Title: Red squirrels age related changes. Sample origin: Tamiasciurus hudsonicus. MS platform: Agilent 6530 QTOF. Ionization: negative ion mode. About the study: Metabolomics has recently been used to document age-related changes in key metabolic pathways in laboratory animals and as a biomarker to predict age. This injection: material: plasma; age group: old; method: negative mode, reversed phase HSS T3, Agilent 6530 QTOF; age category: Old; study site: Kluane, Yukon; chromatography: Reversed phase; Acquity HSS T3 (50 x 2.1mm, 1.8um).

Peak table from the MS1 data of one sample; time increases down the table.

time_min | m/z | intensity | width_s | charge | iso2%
1.88 | 847.200 | 5.7e3 | 4 | 1 | 13
1.88 | 428.125 | 5.3e3 | 7 | 1 | -
1.88 | 818.245 | 4.8e3 | 4 | 1 | -
1.88 | 427.915 | 4.0e3 | 10 | 1 | 95
1.88 | 655.104 | 3.9e3 | 7 | 1 | 18
1.88 | 135.030 | 3.8e3 | 7 | - | -
1.88 | 803.235 | 3.6e3 | 4 | 1 | 11
1.88 | 572.142 | 3.1e3 | 5 | - | -
1.88 | 573.128 | 2.9e3 | 5 | 1 | -
1.88 | 840.228 | 2.1e3 | 4 | - | -
1.88 | 819.246 | 1.9e3 | 4 | - | -
1.88 | 841.205 | 1.5e3 | 3 | - | -
1.88 | 571.131 | 5.3e3 | 5 | - | -
1.88 | 625.121 | 2.7e3 | 8 | - | -
1.88 | 397.031 | 1.9e3 | 10 | - | -
1.88 | 619.106 | 1.3e3 | 6 | 1 | -
1.89 | 259.046 | 7.1e3 | 4 | 1 | -
1.89 | 175.025 | 2.8e3 | 6 | - | -
1.89 | 182.045 | 1.3e3 | 7 | - | -
1.89 | 349.871 | 1.3e3 | 7 | - | -
1.90 | 85.030 | 3.2e3 | 7 | - | -
1.90 | 281.030 | 2.2e3 | 4 | - | -
1.90 | 450.108 | 1.6e3 | 9 | 1 | -
1.91 | 289.861 | 6.0e3 | 5 | - | -
1.91 | 197.007 | 5.9e3 | 5 | - | -
1.91 | 197.052 | 2.9e3 | 11 | - | -
1.91 | 290.071 | 2.3e3 | 4 | - | -
1.91 | 349.877 | 1.4e3 | 7 | - | -
1.92 | 186.977 | 3.1e3 | 5 | - | -
1.92 | 248.967 | 3.0e3 | 4 | - | -
1.93 | 322.883 | 1.9e3 | 4 | - | -
1.93 | 218.002 | 1.7e3 | 4 | - | -
1.93 | 320.885 | 1.6e3 | 4 | - | -
1.93 | 195.810 | 3.5e3 | 19 | - | -
1.93 | 228.032 | 2.3e3 | 4 | - | -
1.93 | 285.915 | 1.4e3 | 8 | - | -
1.94 | 197.807 | 4.1e3 | 20 | - | -
1.94 | 199.804 | 2.0e3 | 19 | - | -
1.98 | 213.889 | 1.4e3 | 23 | - | -
1.98 | 145.051 | 1.8e3 | 6 | - | -
1.99 | 164.945 | 3.9e3 | 34 | - | -
1.99 | 157.013 | 1.8e3 | 17 | - | -
1.99 | 225.060 | 1.7e3 | 36 | - | -
2.04 | 207.836 | 2.2e3 | 28 | - | -
2.09 | 146.981 | 1.3e3 | 18 | - | -
2.09 | 205.839 | 2.3e3 | 29 | - | -
2.12 | 203.055 | 2.9e3 | 6 | - | -
2.14 | 145.050 | 1.8e3 | 4 | - | -
2.14 | 251.079 | 1.3e3 | 8 | - | -
2.14 | 145.052 | 2.6e3 | 7 | - | -
2.19 | 180.972 | 1.4e3 | 33 | - | -
2.19 | 190.927 | 1.3e3 | 35 | - | -
2.21 | 142.051 | 5.2e3 | 5 | - | -
2.24 | 190.051 | 4.1e3 | 9 | - | -
2.24 | 275.065 | 2.9e3 | 9 | 1 | -
2.27 | 157.012 | 1.6e3 | 17 | - | -
2.28 | 117.055 | 2.9e3 | 9 | - | -
2.28 | 267.074 | 1.7e3 | 6 | - | -
2.29 | 167.047 | 5.3e3 | 12 | - | -
2.33 | 172.998 | 2.0e3 | 14 | - | -
2.33 | 178.977 | 1.5e3 | 33 | - | -
2.34 | 259.815 | 1.7e3 | 6 | - | -
2.35 | 183.027 | 5.2e3 | 12 | - | -
2.44 | 142.086 | 7.7e3 | 7 | 1 | -
2.44 | 210.074 | 3.1e3 | 7 | - | -
2.45 | 174.955 | 3.4e3 | 5 | - | -
2.45 | 197.033 | 1.3e3 | 5 | - | -
2.48 | 175.059 | 1.6e3 | 8 | - | -
2.48 | 267.072 | 1.6e3 | 8 | - | -
2.49 | 300.046 | 2.6e3 | 12 | - | -
2.49 | 207.045 | 1.9e3 | 8 | - | -
2.49 | 310.001 | 1.5e3 | 8 | - | -
2.49 | 275.056 | 1.4e3 | 5 | - | -
2.49 | 299.972 | 1.4e3 | 10 | - | -
2.50 | 291.941 | 4.5e3 | 9 | - | -
2.50 | 284.017 | 3.1e3 | 10 | - | -
2.50 | 290.940 | 2.2e3 | 8 | - | -
2.51 | 188.092 | 2.9e3 | 5 | - | -
2.52 | 289.944 | 7.1e3 | 9 | - | -
2.52 | 200.048 | 5.9e3 | 8 | - | -
2.52 | 120.997 | 2.1e3 | 13 | - | -
2.52 | 439.101 | 1.4e3 | 5 | - | -
2.53 | 583.116 | 5.6e3 | 7 | 1 | -
2.53 | 419.047 | 5.4e3 | 8 | - | -
2.53 | 445.119 | 5.2e3 | 9 | - | -
2.53 | 344.134 | 4.4e3 | 8 | - | -
2.53 | 326.910 | 2.7e3 | 9 | - | -
2.53 | 288.936 | 2.4e3 | 8 | - | -
2.53 | 290.013 | 2.1e3 | 9 | - | -
2.53 | 216.980 | 1.6e3 | 6 | - | -
2.53 | 470.079 | 1.4e3 | 7 | - | -
2.54 | 422.155 | 4.0e3 | 5 | 1 | -
2.54 | 295.050 | 3.7e3 | 5 | - | -
2.54 | 257.078 | 2.4e3 | 5 | - | -
2.54 | 245.111 | 1.6e3 | 6 | - | -
2.54 | 303.076 | 1.6e3 | 7 | - | -
2.54 | 409.091 | 1.6e3 | 9 | - | -
2.54 | 261.061 | 1.3e3 | 7 | - | -
2.54 | 352.135 | 5.4e3 | 8 | - | -
2.54 | 202.046 | 2.3e3 | 7 | - | -
2.55 | 324.913 | 2.6e3 | 9 | - | -
2.55 | 585.116 | 2.2e3 | 7 | - | -
2.55 | 547.142 | 1.4e3 | 7 | - | -
2.56 | 147.045 | 6.0e3 | 6 | 1 | -
2.56 | 419.116 | 5.6e3 | 8 | 1 | -
2.56 | 329.150 | 5.5e3 | 7 | 1 | -
2.56 | 538.193 | 3.4e3 | 7 | 1 | 12
2.56 | 593.146 | 2.3e3 | 7 | 1 | -
2.56 | 421.044 | 1.9e3 | 8 | - | -
2.56 | 267.074 | 1.4e3 | 8 | - | -
2.57 | 260.059 | 6.6e3 | 8 | - | -
2.57 | 413.103 | 4.3e3 | 7 | 1 | -
2.57 | 548.148 | 2.5e3 | 7 | 1 | 26
2.57 | 532.176 | 2.2e3 | 7 | 1 | -
2.57 | 418.039 | 2.1e3 | 7 | - | -
2.57 | 420.046 | 1.8e3 | 8 | - | -
2.57 | 554.164 | 1.4e3 | 7 | 1 | -
2.58 | 237.065 | 4.1e3 | 8 | - | -
2.58 | 197.042 | 3.5e3 | 11 | - | -
2.58 | 429.075 | 2.6e3 | 8 | - | -
2.58 | 207.047 | 1.5e3 | 7 | - | -
2.59 | 235.073 | 3.1e3 | 10 | - | -
2.59 | 131.035 | 7.8e3 | 9 | - | -
2.59 | 197.045 | 3.5e3 | 7 | - | -
2.59 | 294.032 | 2.7e3 | 5 | - | -
2.59 | 109.029 | 1.7e3 | 6 | - | -
2.59 | 310.004 | 1.3e3 | 6 | - | -
2.69 | 157.012 | 1.3e3 | 16 | - | -
2.71 | 164.943 | 2.0e3 | 13 | - | -
2.76 | 280.988 | 1.6e3 | 6 | - | -
2.79 | 430.156 | 2.3e3 | 11 | - | -
2.79 | 225.058 | 1.3e3 | 17 | - | -
2.81 | 174.956 | 4.5e3 | 29 | - | -
2.84 | 277.059 | 4.4e3 | 8 | 1 | 36
2.84 | 287.088 | 3.6e3 | 10 | 1 | -
2.84 | 241.083 | 1.8e3 | 7 | - | -
2.85 | 364.110 | 1.7e3 | 7 | - | -
2.86 | 225.057 | 1.6e3 | 6 | - | -
2.86 | 164.067 | 1.6e3 | 11 | - | -
2.88 | 255.822 | 3.2e3 | 55 | - | -
2.88 | 257.819 | 2.9e3 | 26 | - | -
2.88 | 164.939 | 1.7e3 | 9 | - | -
2.89 | 164.038 | 1.8e3 | 11 | - | -
2.89 | 261.003 | 1.2e3 | 3 | - | -
2.89 | 223.028 | 4.9e3 | 5 | 1 | -
2.89 | 291.016 | 4.8e3 | 5 | 1 | -
2.89 | 143.034 | 3.7e3 | 9 | - | -
2.89 | 280.987 | 2.4e3 | 6 | - | -
2.89 | 180.034 | 1.7e3 | 12 | - | -
2.89 | 385.868 | 1.3e3 | 4 | - | -
2.89 | 282.985 | 1.3e3 | 2 | - | -
2.89 | 383.869 | 1.3e3 | 4 | - | -
2.89 | 447.066 | 1.2e3 | 3 | - | -
2.90 | 73.030 | 2.9e3 | 5 | - | -
2.90 | 259.005 | 2.3e3 | 4 | - | -
2.90 | 131.035 | 1.6e3 | 9 | - | -
2.90 | 967.004 | 1.3e3 | 142 | - | -
2.96 | 180.973 | 1.8e3 | 44 | - | -
2.96 | 164.941 | 1.8e3 | 7 | - | -
2.98 | 145.051 | 2.2e3 | 15 | - | -
3.00 | 215.033 | 1.8e3 | 18 | - | -
3.02 | 158.081 | 1.3e3 | 8 | - | -
3.02 | 161.079 | 1.2e3 | 8 | - | -
3.03 | 190.928 | 1.7e3 | 58 | - | -
3.06 | 185.043 | 2.4e3 | 12 | - | -
3.07 | 612.310 | 1.7e3 | 3 | - | -
3.07 | 186.113 | 1.5e3 | 7 | - | -
3.13 | 164.937 | 1.7e3 | 36 | - | -
3.14 | 174.962 | 4.3e3 | 4 | - | -
3.14 | 205.839 | 2.2e3 | 56 | - | -
3.14 | 380.166 | 1.5e3 | 5 | - | -
3.15 | 225.081 | 1.3e3 | 2 | - | -
3.17 | 207.836 | 2.2e3 | 56 | - | -
3.23 | 132.048 | 2.4e3 | 10 | - | -
3.24 | 180.016 | 5.1e3 | 10 | - | -
3.33 | 102.956 | 1.6e3 | 56 | - | -
3.38 | 254.080 | 5.0e3 | 8 | - | -
3.38 | 286.091 | 4.9e3 | 8 | 1 | -
3.38 | 276.062 | 2.8e3 | 6 | - | -
3.38 | 256.076 | 1.9e3 | 6 | - | -
3.38 | 437.215 | 1.6e3 | 4 | - | -
3.44 | 176.039 | 2.9e3 | 5 | - | -
3.49 | 178.977 | 1.9e3 | 60 | - | -
3.51 | 174.957 | 4.7e3 | 27 | - | -
3.52 | 180.973 | 1.5e3 | 13 | - | -
3.57 | 175.013 | 2.5e3 | 6 | - | -
3.59 | 164.835 | 1.8e3 | 4 | - | -
3.59 | 185.043 | 3.4e3 | 6 | 1 | -
3.59 | 207.051 | 1.6e3 | 56 | - | -
3.59 | 461.093 | 1.5e3 | 5 | - | -
3.60 | 171.065 | 1.4e3 | 4 | - | -
3.62 | 203.010 | 3.5e3 | 7 | - | -
3.62 | 345.122 | 1.8e3 | 3 | - | -
3.62 | 285.094 | 1.6e3 | 4 | - | -
3.63 | 274.044 | 3.9e3 | 5 | - | -
3.63 | 288.060 | 1.4e3 | 8 | - | -
3.63 | 205.009 | 1.3e3 | 8 | - | -
3.64 | 181.027 | 2.1e3 | 7 | - | -
3.64 | 217.027 | 1.5e3 | 6 | - | -
3.64 | 127.039 | 1.4e3 | 7 | - | -
3.65 | 213.036 | 3.6e3 | 5 | - | -
3.65 | 313.091 | 2.0e3 | 6 | - | -
3.65 | 395.102 | 1.5e3 | 7 | - | -
3.65 | 116.052 | 1.3e3 | 5 | - | -
3.66 | 167.032 | 5.1e3 | 8 | 1 | -
3.66 | 499.066 | 1.4e3 | 8 | 1 | 67
3.67 | 393.105 | 2.6e3 | 7 | - | -
3.67 | 249.089 | 1.7e3 | 7 | - | -
3.67 | 387.088 | 1.7e3 | 7 | - | -
3.67 | 491.116 | 1.6e3 | 8 | - | -
3.67 | 61.989 | 1.4e3 | 9 | - | -
3.68 | 371.123 | 6.9e3 | 6 | 1 | 60
3.68 | 841.306 | 3.1e3 | 5 | 1 | 84
3.68 | 83.051 | 3.0e3 | 7 | - | -
3.68 | 870.259 | 2.2e3 | 6 | 1 | 88
3.68 | 221.093 | 2.1e3 | 6 | - | -
3.68 | 655.223 | 1.5e3 | 6 | 1 | -
3.68 | 667.176 | 1.2e3 | 5 | 1 | 70
3.68 | 189.076 | 1.2e3 | 8 | - | -
3.69 | 243.051 | 5.0e3 | 7 | - | -
3.69 | 299.071 | 3.3e3 | 9 | 1 | -
3.69 | 657.220 | 2.8e3 | 5 | - | -
3.69 | 659.216 | 1.8e3 | 5 | 1 | -
3.69 | 651.205 | 1.8e3 | 5 | 1 | 59
3.69 | 487.113 | 1.6e3 | 7 | - | -
3.69 | 493.118 | 1.3e3 | 7 | 1 | 34
3.69 | 845.295 | 1.3e3 | 6 | 1 | -
3.70 | 144.066 | 2.1e3 | 7 | - | -
3.70 | 489.109 | 2.1e3 | 7 | - | -
3.70 | 499.130 | 1.7e3 | 7 | - | -
3.70 | 187.060 | 1.7e3 | 7 | - | -
3.70 | 322.006 | 1.4e3 | 6 | - | -
3.71 | 301.065 | 2.2e3 | 7 | - | -
3.71 | 333.040 | 1.7e3 | 10 | - | -
3.72 | 330.950 | 1.4e3 | 10 | - | -
3.73 | 253.061 | 3.8e3 | 5 | 1 | -
3.73 | 389.119 | 2.9e3 | 8 | - | -
3.73 | 339.058 | 1.9e3 | 10 | - | -
3.73 | 129.054 | 1.5e3 | 8 | - | -
3.74 | 215.033 | 2.3e3 | 18 | - | -
3.74 | 382.102 | 1.3e3 | 5 | - | -
3.75 | 197.024 | 1.8e3 | 7 | - | -
3.75 | 113.059 | 1.3e3 | 7 | - | -
3.76 | 175.061 | 2.0e3 | 6 | - | -
3.85 | 261.009 | 1.9e3 | 10 | - | -
3.88 | 239.008 | 1.3e3 | 3 | - | -
3.94 | 249.036 | 2.4e3 | 9 | - | -
3.94 | 400.162 | 1.5e3 | 4 | - | -
3.94 | 281.100 | 3.9e3 | 6 | 1 | -
3.95 | 473.196 | 2.0e3 | 3 | - | -
3.96 | 264.110 | 4.3e3 | 4 | 1 | -
3.99 | 286.068 | 3.4e3 | 4 | - | -
3.99 | 203.002 | 2.3e3 | 8 | - | -
4.02 | 156.066 | 2.3e3 | 6 | - | -
4.04 | 157.051 | 1.9e3 | 8 | - | -
4.07 | 180.973 | 1.6e3 | 82 | - | -
4.10 | 307.043 | 4.7e3 | 6 | - | -
4.10 | 343.022 | 1.4e3 | 10 | - | -
4.11 | 196.011 | 3.8e3 | 6 | - | -
4.15 | 197.022 | 1.4e3 | 18 | - | -
4.16 | 215.032 | 1.3e3 | 29 | - | -
4.17 | 190.054 | 4.3e3 | 7 | 1 | -
4.17 | 137.024 | 2.5e3 | 5 | - | -
4.17 | 456.210 | 1.8e3 | 4 | - | -
4.17 | 164.930 | 1.7e3 | 4 | - | -
4.17 | 173.082 | 1.3e3 | 11 | - | -
4.28 | 131.071 | 1.6e3 | 5 | - | -
4.29 | 161.045 | 1.8e3 | 203 | - | -
4.31 | 161.043 | 1.7e3 | 4 | - | -
4.32 | 222.077 | 2.5e3 | 9 | - | -
4.33 | 445.093 | 5.7e3 | 5 | 1 | 8
4.35 | 269.068 | 2.1e3 | 10 | 1 | -
4.39 | 178.977 | 2.0e3 | 55 | - | -
4.41 | 164.933 | 1.4e3 | 41 | - | -
4.45 | 157.050 | 2.9e3 | 6 | - | -
4.46 | 158.081 | 1.5e3 | 8 | - | -
4.46 | 265.030 | 1.4e3 | 10 | - | -
4.47 | 187.014 | 3.9e3 | 10 | 1 | 36
4.47 | 145.043 | 3.3e3 | 5 | 1 | -
4.49 | 181.019 | 1.8e3 | 6 | - | -
4.50 | 281.100 | 2.7e3 | 8 | - | -
4.53 | 207.836 | 2.3e3 | 100 | - | -
4.53 | 131.062 | 1.3e3 | 9 | - | -
4.54 | 211.061 | 1.5e3 | 6 | - | -
4.57 | 332.059 | 1.6e3 | 3 | - | -
4.60 | 164.931 | 1.6e3 | 14 | - | -
4.64 | 242.943 | 1.3e3 | 66 | - | -
4.65 | 384.129 | 2.5e3 | 4 | 1 | -
4.70 | 259.129 | 3.6e3 | 6 | 1 | -
4.71 | 131.071 | 2.0e3 | 5 | - | -
4.74 | 242.996 | 3.7e3 | 14 | - | -
4.74 | 215.033 | 1.3e3 | 17 | - | -
4.77 | 250.033 | 1.9e3 | 5 | - | -
4.77 | 219.125 | 1.3e3 | 7 | - | -
4.78 | 182.046 | 5.6e3 | 6 | 1 | -
4.88 | 189.011 | 1.4e3 | 10 | - | -
4.88 | 313.093 | 1.4e3 | 6 | - | -
4.89 | 187.014 | 3.9e3 | 11 | - | -
4.89 | 281.101 | 2.6e3 | 8 | - | -
4.89 | 254.929 | 1.2e3 | 8 | - | -
4.90 | 330.095 | 2.8e3 | 6 | - | -
4.91 | 162.839 | 7.6e3 | 10 | 1 | 34
4.91 | 131.062 | 2.1e3 | 8 | - | -
4.91 | 259.012 | 1.6e3 | 9 | - | -
4.91 | 224.092 | 1.4e3 | 6 | - | -
4.92 | 160.842 | 7.5e3 | 12 | - | -
4.92 | 265.032 | 1.3e3 | 9 | - | -
4.92 | 134.060 | 1.3e3 | 6 | - | -
4.93 | 214.029 | 2.4e3 | 6 | - | -
4.93 | 557.260 | 2.2e3 | 4 | 1 | -
4.94 | 246.038 | 5.7e3 | 6 | 1 | -
4.94 | 255.822 | 3.3e3 | 97 | - | -
4.94 | 236.009 | 3.0e3 | 7 | - | -
4.95 | 257.819 | 3.2e3 | 72 | 1 | -
4.95 | 165.020 | 1.6e3 | 7 | - | -
4.98 | 165.022 | 1.6e3 | 9 | - | -
5.00 | 205.839 | 2.4e3 | 96 | - | -
5.00 | 364.110 | 1.7e3 | 5 | 1 | -
5.07 | 121.029 | 5.7e3 | 5 | 1 | -
5.16 | 242.943 | 1.3e3 | 28 | - | -
5.17 | 293.114 | 4.0e3 | 7 | 1 | -
5.17 | 137.025 | 3.8e3 | 6 | 1 | -
5.23 | 805.210 | 2.5e3 | 5 | 1 | 38
5.24 | 815.239 | 4.5e3 | 6 | 1 | 14
5.24 | 769.234 | 3.3e3 | 6 | 1 | -
5.24 | 273.008 | 1.3e3 | 13 | - | -
5.25 | 257.072 | 1.6e3 | 5 | - | -
5.30 | 190.928 | 1.5e3 | 32 | - | -
5.35 | 259.109 | 2.6e3 | 5 | 1 | -
5.35 | 261.103 | 6.3e3 | 5 | 1 | 12
5.45 | 206.028 | 1.7e3 | 7 | - | -
5.45 | 261.902 | 3.0e3 | 7 | - | -
5.45 | 347.115 | 1.4e3 | 5 | - | -
5.45 | 365.050 | 1.3e3 | 5 | - | -
5.46 | 264.907 | 3.2e3 | 5 | - | -
5.46 | 359.035 | 2.9e3 | 4 | 1 | -
5.46 | 263.902 | 2.3e3 | 7 | - | -
5.46 | 298.066 | 1.8e3 | 5 | - | -
5.46 | 201.077 | 1.6e3 | 5 | - | -
5.46 | 207.050 | 1.5e3 | 23 | - | -
5.47 | 262.909 | 4.5e3 | 6 | - | -
5.47 | 197.003 | 3.7e3 | 4 | - | -
5.47 | 266.995 | 3.4e3 | 7 | 1 | -
5.47 | 273.011 | 2.1e3 | 6 | - | -
5.47 | 131.071 | 1.8e3 | 5 | - | -
5.47 | 222.015 | 1.6e3 | 11 | - | -
5.47 | 256.967 | 1.4e3 | 4 | - | -
5.50 | 163.040 | 1.6e3 | 9 | - | -
5.53 | 203.091 | 2.0e3 | 6 | - | -
5.55 | 164.928 | 1.8e3 | 25 | - | -
5.63 | 363.144 | 1.7e3 | 6 | 1 | -
5.65 | 59.015 | 3.5e3 | 5 | - | -
5.65 | 199.058 | 5.7e3 | 5 | 1 | -
5.66 | 467.132 | 2.8e3 | 6 | 1 | 38
5.66 | 189.029 | 2.6e3 | 5 | - | -
5.67 | 431.157 | 2.9e3 | 5 | 1 | -
5.67 | 159.066 | 1.4e3 | 4 | - | -
5.75 | 260.055 | 1.8e3 | 5 | - | -
5.75 | 257.819 | 1.9e3 | 29 | - | -
5.76 | 260.053 | 1.7e3 | 6 | 1 | -
5.76 | 299.076 | 1.5e3 | 5 | - | -
5.78 | 242.942 | 1.2e3 | 6 | - | -
5.79 | 151.040 | 2.4e3 | 6 | - | -
5.80 | 141.055 | 2.1e3 | 9 | - | -
5.84 | 250.071 | 2.1e3 | 5 | 1 | -
5.90 | 165.020 | 3.2e3 | 10 | 1 | -
5.90 | 173.038 | 2.1e3 | 5 | 1 | -
5.91 | 172.040 | 3.0e3 | 5 | - | -
6.01 | 241.075 | 1.8e3 | 10 | - | -
6.12 | 201.077 | 2.1e3 | 5 | - | -
6.16 | 158.081 | 1.3e3 | 5 | - | -
6.29 | 140.986 | 3.5e3 | 294 | - | -
6.31 | 131.071 | 4.2e3 | 6 | 1 | -
6.31 | 207.050 | 1.5e3 | 39 | - | -
6.32 | 242.944 | 1.3e3 | 33 | - | -
6.42 | 299.077 | 2.5e3 | 5 | - | -
6.42 | 135.045 | 1.4e3 | 4 | - | -
6.44 | 231.077 | 7.5e3 | 5 | 1 | -
6.44 | 299.074 | 2.2e3 | 4 | - | -
6.46 | 158.082 | 2.1e3 | 5 | - | -
6.46 | 197.023 | 1.2e3 | 19 | - | -
6.49 | 419.086 | 1.5e3 | 5 | - | -
6.50 | 397.106 | 3.8e3 | 5 | 1 | 38
6.50 | 429.116 | 2.4e3 | 5 | 1 | -
6.50 | 419.090 | 1.4e3 | 5 | - | -
6.50 | 242.945 | 1.3e3 | 5 | - | -
6.52 | 203.092 | 1.4e3 | 5 | - | -
6.55 | 967.004 | 1.2e3 | 233 | - | -
6.56 | 131.071 | 7.8e3 | 6 | 1 | -
6.56 | 179.055 | 1.3e3 | 42 | - | -
6.60 | 190.050 | 2.0e3 | 6 | - | -
6.61 | 317.077 | 2.2e3 | 6 | - | -
6.65 | 207.050 | 1.5e3 | 29 | - | -
6.72 | 403.093 | 2.2e3 | 5 | 1 | -
6.73 | 283.134 | 5.9e3 | 6 | 1 | -
6.73 | 381.111 | 5.3e3 | 5 | 1 | 39
6.73 | 413.122 | 4.6e3 | 5 | 1 | -
6.73 | 241.075 | 2.0e3 | 6 | - | -
6.75 | 239.144 | 2.0e3 | 5 | 1 | -
6.82 | 241.118 | 7.3e3 | 6 | 1 | -
